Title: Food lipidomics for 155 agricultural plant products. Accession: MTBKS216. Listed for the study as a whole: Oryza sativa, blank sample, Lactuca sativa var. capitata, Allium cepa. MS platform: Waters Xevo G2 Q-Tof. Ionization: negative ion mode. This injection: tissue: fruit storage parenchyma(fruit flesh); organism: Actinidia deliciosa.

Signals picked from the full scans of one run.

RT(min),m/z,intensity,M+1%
11.95,144.881,4.6e2,-
11.95,148.053,1.7e2,-
11.96,299.201,4.6e2,-
11.96,139.010,2.2e2,-
11.96,695.475,4.7e2,-
11.97,106.041,1.7e2,-
11.97,137.038,1.6e2,-
11.97,111.010,3.1e2,-
11.99,197.805,3.0e2,-
11.99,133.013,2.4e2,-
11.99,136.051,2.1e2,-
11.99,187.948,1.7e2,-
11.99,134.894,1.1e2,-
12.01,119.948,9.5e1,-
12.01,142.886,3.6e2,-
12.01,139.010,1.2e2,-
12.03,124.056,1.8e2,-
12.03,137.034,1.8e2,-
12.04,102.933,9.3e1,-
12.04,145.052,1.7e2,-
12.05,226.900,9.6e1,-
12.05,133.016,2.0e2,-
12.06,320.722,3.9e2,-
12.06,106.042,1.8e2,-
12.06,121.042,1.4e2,-
12.06,300.210,1.2e2,-
12.07,142.885,2.6e2,-
12.07,134.036,2.3e2,-
12.07,219.846,1.4e2,-
12.07,322.715,4.2e2,-
12.07,150.066,3.2e2,-
12.07,189.861,1.0e2,-
12.08,182.839,2.0e2,-
12.08,157.934,1.5e2,-
12.09,124.053,1.9e2,-
12.09,221.842,1.8e2,-
12.09,485.284,1.7e2,-
12.09,115.004,2.0e2,-
12.09,279.911,1.9e2,-
12.09,117.015,1.4e2,-
12.10,322.718,3.2e2,-
12.10,318.716,2.9e2,-
12.11,324.715,2.5e2,-
12.11,669.461,1.6e2,-
12.11,148.052,1.4e2,-
12.11,130.042,9.5e1,-
12.12,146.964,4.0e2,-
12.12,695.467,3.2e2,-
12.12,144.923,9.8e1,-
12.12,121.032,1.1e2,-
12.14,299.205,4.4e2,-
12.14,161.900,2.0e2,-
12.14,163.047,1.9e2,-
12.14,136.055,1.5e2,-
12.15,134.035,2.1e2,-
12.15,320.714,3.0e2,-
12.15,324.709,2.2e2,-
12.15,197.807,2.1e2,-
12.15,693.453,1.6e2,-
12.16,124.051,2.4e2,-
12.16,255.823,1.1e2,-
12.17,144.879,3.5e2,-
12.17,187.942,2.5e2,-
12.17,142.884,3.3e2,-
12.17,199.809,1.7e2,-
12.17,695.456,2.9e2,-
12.17,160.895,1.8e2,-
12.18,101.936,1.6e2,-
12.18,245.946,1.2e2,-
12.19,257.822,1.7e2,-
12.19,144.883,2.6e2,-
12.19,204.932,2.5e2,-
12.19,159.978,1.9e2,-
12.20,123.059,2.4e2,-
12.20,669.453,1.6e2,-
12.20,201.952,2.1e2,-
12.21,485.290,1.5e2,-
12.21,111.010,4.8e2,-
12.22,112.997,1.1e2,-
12.22,144.879,3.9e2,-
12.23,219.847,2.4e2,-
12.23,671.486,1.9e2,-
12.23,282.920,1.2e2,-
12.24,318.717,3.6e2,-
12.24,697.483,2.6e2,-
12.24,187.939,1.8e2,-
12.24,137.039,2.7e2,-
12.24,695.465,1.8e2,-
12.24,130.041,1.5e2,-
12.25,231.930,1.9e2,-
12.25,200.858,1.6e2,-
12.26,101.934,2.9e2,-
12.27,195.809,1.3e2,-
12.27,199.805,1.1e2,-
12.27,136.052,2.3e2,-
12.27,107.026,1.2e2,-
12.27,693.445,1.1e2,-
12.28,695.473,3.7e2,-
12.28,111.010,1.9e2,-
12.28,119.947,1.4e2,-
12.28,134.038,2.0e2,-
12.28,127.052,1.7e2,-
12.29,320.720,5.2e2,-
12.30,134.893,1.2e2,-
12.30,219.842,1.9e2,-
12.30,255.823,1.8e2,-
12.30,113.001,1.2e2,-
12.30,158.892,9.6e1,-
12.31,146.968,3.7e2,-
12.31,672.467,2.5e2,-
12.31,265.145,1.9e2,-
12.32,187.937,1.1e2,-
12.32,322.716,4.1e2,-
12.32,133.012,2.5e2,-
12.32,324.714,3.7e2,-
12.32,106.043,1.6e2,-
12.34,197.809,4.4e2,-
12.34,187.944,2.3e2,-
12.34,101.932,1.5e2,-
12.34,182.836,1.4e2,-
12.35,148.055,2.7e2,-
12.35,697.497,1.5e2,-
12.35,124.054,2.6e2,-
12.35,139.009,1.6e2,-
12.36,221.849,1.9e2,-
12.36,144.882,4.0e2,-
12.36,110.038,9.9e1,-
12.38,159.978,1.4e2,-
12.38,121.041,1.2e2,-
12.39,669.450,1.6e2,-
12.39,182.842,1.6e2,-
12.39,134.033,2.0e2,-
12.39,123.056,1.9e2,-
12.40,142.882,4.0e2,-
12.40,111.003,1.5e2,-
12.40,695.460,3.1e2,-
12.40,195.815,1.7e2,-
12.41,324.713,1.9e2,-
12.41,318.716,1.6e2,-
12.41,320.717,3.6e2,-
12.41,119.025,1.8e2,-
12.41,130.040,9.6e1,-
12.42,671.469,2.5e2,-
12.42,134.895,1.6e2,-
12.42,286.752,1.5e2,-
12.42,122.037,9.5e1,-
12.44,187.947,2.1e2,-
12.44,146.878,1.3e2,-
12.44,119.945,1.0e2,-
12.44,671.459,3.2e2,-
12.44,318.717,1.7e2,-
12.46,197.809,2.4e2,-
12.46,432.621,1.5e2,-
12.46,111.007,3.5e2,-
12.46,121.043,1.2e2,-
12.46,756.429,1.0e2,-
12.47,127.050,2.9e2,-
12.47,142.879,2.9e2,-
12.47,693.455,2.6e2,-
12.48,671.467,4.4e2,-
12.48,101.935,1.1e2,-
12.49,191.023,2.9e2,-
12.49,111.012,2.0e2,-
12.49,134.039,1.0e2,-
12.50,324.711,2.6e2,-
12.50,195.810,2.0e2,-
12.51,146.966,5.0e2,-
12.51,243.956,1.7e2,-
12.51,119.946,9.7e1,-
12.51,695.466,4.1e2,-
12.51,110.037,1.5e2,-
12.52,697.487,2.6e2,-
12.52,159.974,2.0e2,-
12.52,157.930,1.4e2,-
12.52,142.883,3.8e2,-
12.53,144.879,3.5e2,-
12.53,139.051,1.6e2,-
12.53,133.014,2.3e2,-
12.53,139.006,2.1e2,-
12.54,320.717,5.2e2,-
12.54,134.893,2.0e2,-
12.54,130.041,1.7e2,-
12.54,121.039,1.4e2,-
12.55,696.476,3.0e2,-
12.57,111.005,2.2e2,-
12.57,195.814,2.0e2,-
12.58,144.884,3.4e2,-
12.58,695.490,2.2e2,-
12.58,115.005,2.1e2,-
12.58,197.808,1.8e2,-
12.59,671.466,5.0e2,-
12.59,111.010,3.4e2,-
12.59,299.202,4.6e2,-
12.59,142.880,3.3e2,-
12.60,121.041,1.5e2,-
12.60,324.710,2.3e2,-
12.60,134.897,2.0e2,-
12.62,137.030,1.7e2,-
12.62,159.978,2.7e2,-
12.62,144.879,2.6e2,-
